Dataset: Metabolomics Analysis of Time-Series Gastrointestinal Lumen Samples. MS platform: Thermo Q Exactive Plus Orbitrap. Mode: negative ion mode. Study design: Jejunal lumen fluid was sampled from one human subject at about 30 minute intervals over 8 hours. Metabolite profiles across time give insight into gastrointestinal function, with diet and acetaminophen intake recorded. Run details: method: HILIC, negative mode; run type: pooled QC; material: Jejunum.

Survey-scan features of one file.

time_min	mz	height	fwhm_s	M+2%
1.05	311.167	3.0e5	3	-
1.05	421.225	2.3e5	1	-
1.05	246.991	2.1e5	2	-
1.05	165.018	1.9e5	4	-
1.05	301.216	1.7e5	2	-
1.05	269.011	1.7e5	2	-
1.05	281.247	1.6e5	2	-
1.05	232.930	1.6e5	4	-
1.05	191.018	1.5e5	3	-
1.05	265.147	1.5e5	3	-
1.05	297.152	1.2e5	4	-
1.05	351.016	1.2e5	4	-
1.05	138.986	1.0e5	3	-
1.05	200.948	8.1e4	2	-
1.06	256.975	6.3e5	2	6
1.06	215.001	4.3e5	2	-
1.06	295.027	3.6e5	2	-
1.06	583.254	3.0e5	2	-
1.06	377.068	3.0e5	2	-
1.06	391.261	2.6e5	2	33
1.06	355.157	2.2e5	2	-
1.06	356.116	2.0e5	2	-
1.06	121.039	1.5e5	2	-
1.06	325.037	1.5e5	2	-
1.06	279.232	1.3e5	2	-
1.06	212.001	1.1e5	1	-
1.06	242.996	6.4e5	2	-
1.06	132.866	4.4e5	6	-
1.06	457.043	1.1e5	2	-
1.06	226.017	8.7e4	1	-
1.07	224.970	1.9e5	2	-
1.07	291.017	1.7e5	2	-
1.07	66.008	1.4e5	2	-
1.07	321.209	1.2e5	2	-
1.07	277.001	8.1e4	2	-
1.08	229.016	5.5e5	2	-
1.08	295.226	2.0e5	2	-
1.08	307.194	1.7e5	2	-
1.08	263.022	9.2e4	2	-
1.09	84.007	2.1e5	2	-
1.09	401.089	1.8e5	2	-
1.09	206.995	1.5e5	2	-
1.09	243.032	1.4e5	2	-
1.09	135.969	1.3e5	2	-
1.09	228.980	1.1e5	2	-
1.10	126.903	1.8e5	2	-
1.10	423.074	1.4e5	2	-
1.10	258.991	2.1e5	2	-
1.10	92.926	1.5e5	3	-
1.10	337.204	1.0e5	2	-
1.10	148.075	2.2e5	2	-
1.10	68.013	1.3e5	1	-
1.11	365.089	1.9e5	2	31
1.11	215.996	1.3e5	3	-
1.11	369.027	1.2e5	2	-
1.11	269.011	1.1e5	2	-
1.11	201.065	1.1e5	2	-
1.11	242.012	1.0e5	2	-
1.11	94.923	1.0e5	4	-
1.11	197.806	9.5e4	4	-
1.11	279.162	2.1e5	2	-
1.11	254.996	1.0e5	2	-
1.12	222.936	5.8e5	2	-
1.12	153.018	5.0e5	2	-
1.12	68.013	4.0e5	1	-
1.12	109.039	1.6e5	3	-
1.12	297.242	1.0e5	2	-
1.13	138.018	3.4e5	2	-
1.13	289.001	2.0e5	3	-
1.13	309.173	1.8e5	2	-
1.14	65.013	2.4e5	3	-
1.14	95.023	1.2e5	4	-
1.14	138.939	5.1e5	2	-
1.14	158.899	4.5e5	2	-
1.14	287.835	4.3e5	2	-
1.14	240.980	4.3e5	2	5
1.14	155.905	2.0e5	2	-
1.14	229.860	1.8e5	2	-
1.14	244.908	1.5e5	2	-
1.14	367.011	1.5e5	2	-
1.14	200.880	1.2e5	2	-
1.14	231.860	1.0e5	2	-
1.14	106.039	1.0e5	2	-
1.15	144.044	1.4e5	2	-
1.15	182.873	8.4e4	3	-
1.16	274.986	5.8e5	2	4
1.16	465.302	4.0e5	2	-
1.16	261.006	2.2e5	2	-
1.16	121.028	6.8e5	1	-
1.16	115.919	6.7e5	2	-
1.16	116.927	2.6e5	1	-
1.16	134.893	1.8e5	6	-
1.16	92.024	1.3e5	3	-
1.16	242.996	1.1e5	2	-
1.17	311.221	2.0e5	3	-
1.17	246.007	1.2e5	2	-
1.17	111.007	9.0e4	1	-
1.17	331.048	8.3e4	2	-
1.17	271.929	8.0e4	1	-
1.17	155.872	3.0e5	2	-
1.17	157.870	1.7e5	2	-
1.17	293.175	3.7e5	2	-
1.17	111.007	2.2e5	2	-
1.17	287.022	1.4e5	3	-
1.17	404.919	1.1e5	1	-
1.18	203.996	4.5e5	2	-
1.18	277.001	3.7e5	2	-
1.18	233.011	1.4e5	2	-
1.18	248.923	1.3e5	2	-
1.19	203.000	4.1e5	2	-
1.19	339.016	2.5e5	2	-
1.19	373.022	2.4e5	3	4
1.19	135.043	1.4e5	2	-
1.20	325.037	1.7e5	3	-
1.20	153.867	9.4e4	8	-
1.20	197.806	8.1e4	9	-
1.21	364.996	3.7e5	2	-
1.21	211.096	2.0e5	2	-
1.21	92.926	1.6e5	2	-
1.21	107.023	1.3e5	2	-
1.21	275.022	1.0e5	2	-
1.21	245.011	9.2e4	3	-
1.21	112.984	4.0e5	6	-
1.21	246.991	3.4e5	2	-
1.21	213.014	1.9e5	2	-
1.21	375.240	1.8e5	2	32
1.21	113.023	1.4e5	2	-
1.21	127.013	1.0e5	2	-
1.22	277.070	1.7e5	2	-
1.22	116.927	3.7e5	9	-
1.22	167.033	8.4e4	2	-
1.23	285.043	2.7e5	2	-
1.23	140.984	9.5e4	13	-
1.23	274.986	9.3e4	2	-
1.24	222.990	4.8e5	2	5
1.24	112.984	4.4e5	3	-
1.24	204.980	3.5e5	2	-
1.24	242.996	1.1e5	2	-
1.24	367.011	1.6e5	2	-
1.24	353.032	1.3e5	2	-
1.24	94.923	1.2e5	7	-
1.24	136.861	1.1e5	8	-
1.25	242.012	3.9e5	2	-
1.25	185.044	2.3e5	2	-
1.26	285.006	3.5e5	3	5
1.26	171.101	1.4e5	2	-
1.26	116.919	1.2e5	9	-
1.26	313.001	9.1e4	3	-
1.26	176.985	8.3e4	2	-
1.26	355.048	8.2e4	2	-
1.26	261.006	3.3e5	2	5
1.26	366.100	1.5e5	2	-
1.27	193.049	4.5e5	3	-
1.27	84.007	2.1e5	8	-
1.27	221.081	1.3e5	2	-
1.27	246.991	6.2e5	2	5
1.27	171.830	2.1e5	7	-
1.27	403.105	1.4e5	2	-
1.27	286.985	9.8e4	2	-
1.27	112.984	4.2e5	5	-
1.27	99.043	1.6e5	3	-
1.27	262.986	1.1e5	2	-
1.27	329.032	1.0e5	3	-
1.27	100.989	9.9e4	2	-
1.27	141.054	9.1e4	3	-
1.28	144.922	6.4e5	9	-
1.28	169.832	4.6e5	8	-
1.28	61.987	4.5e5	7	-
1.28	132.866	3.9e5	6	-
1.28	167.835	3.7e5	8	-
1.28	134.863	2.9e5	8	-
1.28	235.995	1.6e5	2	33
1.28	173.008	1.5e5	2	-
1.28	160.934	1.4e5	9	-
1.28	117.017	1.2e5	2	-
1.28	299.022	1.1e5	2	-
1.28	258.007	1.1e5	2	-
1.28	273.006	1.1e5	3	-
1.28	72.991	1.0e5	2	-
1.28	495.095	9.9e4	2	-
1.28	200.019	8.2e4	2	-
1.28	263.015	8.0e4	2	-
1.28	355.011	1.3e5	2	-
1.28	218.995	1.1e5	2	-
1.28	274.986	9.0e4	2	-
1.29	187.132	1.0e5	2	-
1.29	380.991	4.6e5	2	3
1.29	304.996	1.0e5	2	-
1.29	129.054	9.7e4	3	-
1.30	122.023	6.2e5	2	-
1.31	285.858	1.3e5	2	-
1.31	194.891	9.5e4	2	-
1.32	337.738	4.9e5	2	-
1.32	438.647	3.6e5	2	-
1.32	227.829	2.6e5	2	-
1.32	313.837	2.4e5	3	-
1.32	385.131	1.7e5	2	-
1.32	253.808	1.6e5	2	-
1.32	440.643	1.3e5	2	-
1.32	224.834	1.1e5	2	-
